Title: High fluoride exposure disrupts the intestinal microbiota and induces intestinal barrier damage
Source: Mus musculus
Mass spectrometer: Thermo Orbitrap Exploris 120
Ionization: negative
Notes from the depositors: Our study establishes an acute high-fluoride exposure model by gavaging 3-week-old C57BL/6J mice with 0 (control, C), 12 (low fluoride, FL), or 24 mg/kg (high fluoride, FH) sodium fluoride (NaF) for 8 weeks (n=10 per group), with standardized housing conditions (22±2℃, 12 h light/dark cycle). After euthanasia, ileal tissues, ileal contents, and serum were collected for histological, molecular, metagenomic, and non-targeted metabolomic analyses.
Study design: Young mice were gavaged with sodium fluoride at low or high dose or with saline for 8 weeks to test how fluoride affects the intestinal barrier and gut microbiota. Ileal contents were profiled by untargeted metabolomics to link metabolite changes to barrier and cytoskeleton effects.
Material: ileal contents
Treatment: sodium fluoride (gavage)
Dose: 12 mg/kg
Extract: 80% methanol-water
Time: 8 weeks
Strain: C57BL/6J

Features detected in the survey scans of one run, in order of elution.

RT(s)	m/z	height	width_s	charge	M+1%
331	383.3521	1.4e6	50	1	31
331	551.3216	7.3e5	2	1	42
331	481.2431	5.7e5	2	1	29
331	409.1316	4.0e5	4	1	37
331	405.2755	4.9e5	2	1	24
331	392.2621	3.9e5	4	1	26
333	295.1396	7.1e5	2	1	15
333	429.2750	5.6e5	2	1	29
333	653.3894	4.5e5	3	1	36
333	295.2272	3.1e6	3	1	19
333	391.2589	6.5e5	2	-	-
333	449.2535	4.1e5	3	1	33
333	452.2773	1.6e6	3	-	-
333	337.2378	7.6e5	5	-	-
333	427.2696	4.3e5	3	-	-
334	615.3165	2.1e6	2	1	37
334	317.2116	1.9e6	3	1	20
334	593.3686	6.7e5	3	1	33
335	611.3792	1.4e6	6	1	40
335	415.2592	5.0e5	2	1	29
335	612.2603	4.4e5	3	1	40
335	639.3744	4.2e5	2	1	30
335	606.5093	3.7e5	35	-	-
335	277.1440	3.7e5	2	-	-
335	619.3843	5.0e5	2	1	40
335	649.3429	1.1e6	3	1	40
336	341.3051	6.9e5	17	1	29
336	389.2536	5.7e5	2	1	22
336	495.3319	3.9e5	3	1	36
336	418.2954	7.8e5	2	1	30
336	411.1472	7.1e5	2	1	30
336	333.2053	4.8e5	4	-	-
336	271.2274	2.6e6	3	1	16
336	428.2833	8.4e5	2	1	28
336	297.7326	3.7e5	23	-	-
336	623.3792	2.0e6	3	1	32
336	699.3797	1.1e6	3	1	37
336	371.1522	6.5e5	2	1	26
336	617.3320	5.7e5	3	1	41
336	256.8457	4.6e5	61	-	-
337	101.9335	2.7e6	7	-	-
337	341.2437	1.6e6	2	1	17
337	762.5725	1.1e6	22	-	-
337	439.2693	7.4e5	2	1	24
337	458.2903	7.1e5	2	1	26
337	568.2673	4.5e5	6	-	-
337	100.9361	3.9e5	3	-	-
337	441.1692	3.8e5	2	1	35
337	577.3737	2.9e6	3	1	36
337	565.3373	1.7e6	4	-	-
337	589.3374	1.0e6	3	1	39
337	361.2378	5.3e5	3	1	35
337	677.2980	4.1e5	3	1	51
338	359.2218	1.5e6	3	1	27
338	116.9318	4.3e5	2	-	-
338	117.9284	3.1e6	4	-	-
338	447.3107	9.0e5	3	1	34
338	493.3160	8.4e5	2	1	31
339	552.2025	8.2e5	3	1	38
339	561.3272	5.4e5	3	1	36
339	101.9335	3.0e6	3	-	-
339	173.9258	8.3e5	21	-	-
339	129.9360	5.1e5	18	-	-
339	396.3108	4.5e5	2	1	28
339	553.3371	1.7e6	2	1	32
339	675.2830	1.4e6	2	1	46
340	543.2589	1.6e6	2	1	30
340	601.3372	1.3e6	3	1	32
340	480.3076	3.7e5	4	1	22
340	612.2600	2.8e6	3	1	33
340	530.3010	1.2e6	3	1	27
340	640.2548	8.9e5	3	1	38
340	608.3173	4.9e5	2	1	25
340	681.2570	4.8e5	2	1	46
341	91.0035	2.7e6	24	-	-
341	790.5589	1.7e6	2	1	42
341	98.9389	1.4e6	32	-	-
341	101.9335	3.2e6	3	-	-
341	331.2038	1.3e6	2	1	20
341	478.2920	6.7e5	3	1	20
341	591.4622	6.7e5	2	1	41
341	763.5759	5.3e5	20	-	-
341	465.3207	4.1e5	3	1	32
341	395.1520	2.4e6	3	1	27
341	414.1261	1.0e6	2	1	29
341	364.2480	9.8e5	2	1	26
341	363.2143	8.1e5	2	1	24
341	443.1564	5.8e5	4	1	23
341	239.0669	5.4e5	3	-	-
341	456.0683	5.3e5	2	-	-
341	458.0655	4.7e5	2	-	-
342	588.1718	1.6e6	2	1	48
342	378.1493	6.3e5	2	1	28
342	623.3787	4.9e5	3	1	40
342	563.3213	4.6e5	2	-	-
342	442.2953	1.9e6	3	1	28
342	388.2485	7.5e5	2	1	33
342	427.2845	4.8e5	2	1	35
342	609.3634	4.7e5	4	1	40
342	834.5021	4.4e5	21	-	-
